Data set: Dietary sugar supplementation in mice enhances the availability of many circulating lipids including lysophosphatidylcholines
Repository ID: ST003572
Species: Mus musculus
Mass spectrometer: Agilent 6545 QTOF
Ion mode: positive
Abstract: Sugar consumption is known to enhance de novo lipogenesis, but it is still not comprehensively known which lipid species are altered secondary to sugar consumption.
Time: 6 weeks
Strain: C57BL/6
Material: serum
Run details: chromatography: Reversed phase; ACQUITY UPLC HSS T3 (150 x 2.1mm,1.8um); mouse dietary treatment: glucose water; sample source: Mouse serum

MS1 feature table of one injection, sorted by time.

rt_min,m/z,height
11.95,892.5,4.0e2
11.95,484.4,3.7e2
11.97,478.4,4.0e2
11.98,772.6,1.4e3
11.99,748.8,3.7e2
12.00,682.8,5.1e2
12.00,858.7,3.4e2
12.02,723.6,8.6e2
12.06,880.7,3.0e2
12.07,582.4,3.7e2
12.11,474.4,5.8e2
12.11,236.9,3.0e2
12.12,728.6,1.7e3
12.14,695.5,3.8e2
12.15,760.5,3.8e2
12.15,660.5,3.5e2
12.16,1369.0,7.5e2
12.16,716.4,3.3e2
12.16,593.4,3.6e2
12.16,892.5,3.6e2
12.17,458.4,1.1e3
12.19,1094.5,4.8e2
12.19,484.4,4.8e2
12.19,325.3,3.6e2
12.19,412.9,3.3e2
12.20,695.0,1.1e3
12.20,224.9,4.2e2
12.26,1095.1,9.3e2
12.26,1094.9,9.3e2
12.26,440.4,3.2e2
12.26,571.4,3.2e2
12.26,1094.7,7.5e2
12.26,660.8,6.1e2
12.27,684.6,1.4e3
12.27,528.4,4.2e2
12.28,576.2,3.9e2
12.29,286.9,3.1e2
12.30,724.4,1.7e3
12.30,704.5,3.2e2
12.31,473.2,1.1e3
12.31,572.4,4.3e2
12.32,679.4,7.8e2
12.33,434.8,3.8e2
12.35,1279.6,6.2e2
12.35,624.3,8.3e2
12.35,646.3,5.4e2
12.37,1258.6,1.1e3
12.37,1241.6,7.3e2
12.37,750.5,7.1e2
12.37,841.2,4.7e2
12.37,1280.6,4.2e2
12.37,819.3,3.5e2
12.38,902.6,9.2e2
12.38,1095.5,5.8e2
12.38,792.8,4.7e2
12.38,214.9,3.9e2
12.39,680.4,7.1e2
12.40,565.3,6.6e2
12.40,696.4,3.2e2
12.42,660.4,1.5e3
12.45,640.5,1.1e3
12.45,804.5,5.0e2
12.45,704.5,3.4e2
12.45,1427.1,4.6e2
12.47,236.9,4.0e2
12.48,716.4,3.1e2
12.49,724.1,9.9e2
12.50,724.6,4.0e2
12.50,733.6,3.2e2
12.55,528.4,4.8e2
12.57,892.5,3.9e2
12.60,836.8,4.5e2
12.61,880.7,3.3e2
12.63,596.5,8.7e2
12.64,713.5,4.0e2
12.65,421.3,3.9e2
12.66,256.3,2.1e3
12.66,280.3,1.4e3
12.66,712.5,8.8e2
12.66,224.9,4.8e2
12.66,621.3,3.5e2
12.67,642.4,1.0e3
12.67,1095.1,7.1e2
12.67,669.4,3.9e2
12.68,408.3,8.7e2
12.68,638.8,7.8e2
12.68,457.3,7.4e2
12.68,647.4,5.2e2
12.68,430.4,4.7e2
12.68,632.8,4.2e2
12.68,615.6,4.0e2
12.68,572.4,3.7e2
12.68,306.3,3.2e2
12.69,435.3,1.2e3
12.69,645.6,9.8e2
12.69,792.8,6.1e2
12.69,456.8,6.0e2
12.69,350.3,4.7e2
12.69,610.8,4.1e2
12.69,266.2,4.0e2
12.69,760.5,3.9e2
12.69,278.2,3.7e2
12.69,236.9,9.1e2
12.69,257.3,5.6e2
12.69,623.6,5.5e2
12.69,654.8,3.0e2
12.70,440.9,1.5e3
12.70,329.2,9.7e2
12.70,307.3,6.9e2
12.70,302.2,6.8e2
12.70,1094.9,6.4e2
12.70,550.9,3.5e2
12.70,968.8,3.5e2
12.70,493.4,3.2e2
12.71,418.9,1.9e3
12.71,616.8,9.9e2
12.71,434.8,7.3e2
12.71,1095.4,5.8e2
12.71,214.9,5.8e2
12.71,412.9,4.9e2
12.71,323.3,3.9e2
12.71,748.8,3.7e2
12.71,276.3,3.7e2
12.71,281.3,3.3e2
12.72,594.8,1.2e3
12.72,643.3,4.2e2
12.72,473.3,3.6e2
12.72,990.7,3.1e2
12.73,671.6,4.8e2
12.73,1485.1,3.5e2
12.75,649.7,9.9e2
12.76,283.3,1.8e3
12.76,376.3,1.6e3
12.76,265.3,4.9e2
12.76,836.8,4.8e2
12.76,848.5,3.8e2
12.77,593.6,7.5e2
12.77,617.6,4.4e2
12.79,536.4,7.1e2
12.80,167.1,4.8e2
12.80,537.4,4.7e2
12.80,177.2,4.0e2
12.81,593.6,5.4e2
12.82,383.4,7.2e2
12.82,209.2,3.4e2
12.83,156.1,2.0e3
12.83,184.2,2.0e3
12.83,296.3,1.7e3
12.83,163.1,6.1e2
12.83,223.2,3.8e2
12.84,268.3,2.1e3
12.84,552.5,8.2e2
12.84,514.3,5.3e2
12.84,181.2,4.1e2
12.84,528.4,4.4e2
12.85,242.9,2.1e3
12.85,191.2,3.9e2
12.85,237.2,3.9e2
12.85,422.3,3.5e2
12.86,163.1,6.6e2
12.86,153.1,6.3e2
12.86,593.6,3.7e2
12.93,451.4,4.2e2
12.94,290.3,5.3e2
12.96,411.4,4.1e2
12.96,892.5,3.6e2
12.96,434.8,3.5e2
12.96,236.9,3.2e2
13.00,526.4,4.2e2
13.00,456.8,4.0e2
13.01,880.7,3.0e2
13.03,792.8,4.7e2
13.03,462.8,9.3e2
13.03,286.9,3.4e2
13.06,782.1,8.1e2
13.06,526.7,4.9e2
13.06,528.4,3.8e2
13.07,716.4,3.6e2
13.08,703.2,4.2e2
13.09,702.2,4.9e2
13.10,434.8,3.3e2
13.16,507.4,4.5e2
13.17,420.3,3.4e2
13.17,442.3,3.2e2
13.18,184.2,7.2e2
13.18,760.5,5.9e2
13.18,528.4,4.4e2
13.18,804.5,4.0e2
13.19,697.7,2.1e3
13.19,619.6,1.6e3
13.19,303.3,5.6e2
13.19,616.5,4.3e2
13.19,621.6,3.3e2
13.19,716.4,3.2e2
13.20,156.1,8.2e2
13.20,226.2,7.6e2
13.20,240.2,6.8e2
13.20,254.2,6.8e2
13.20,170.2,5.7e2
13.20,268.3,5.2e2
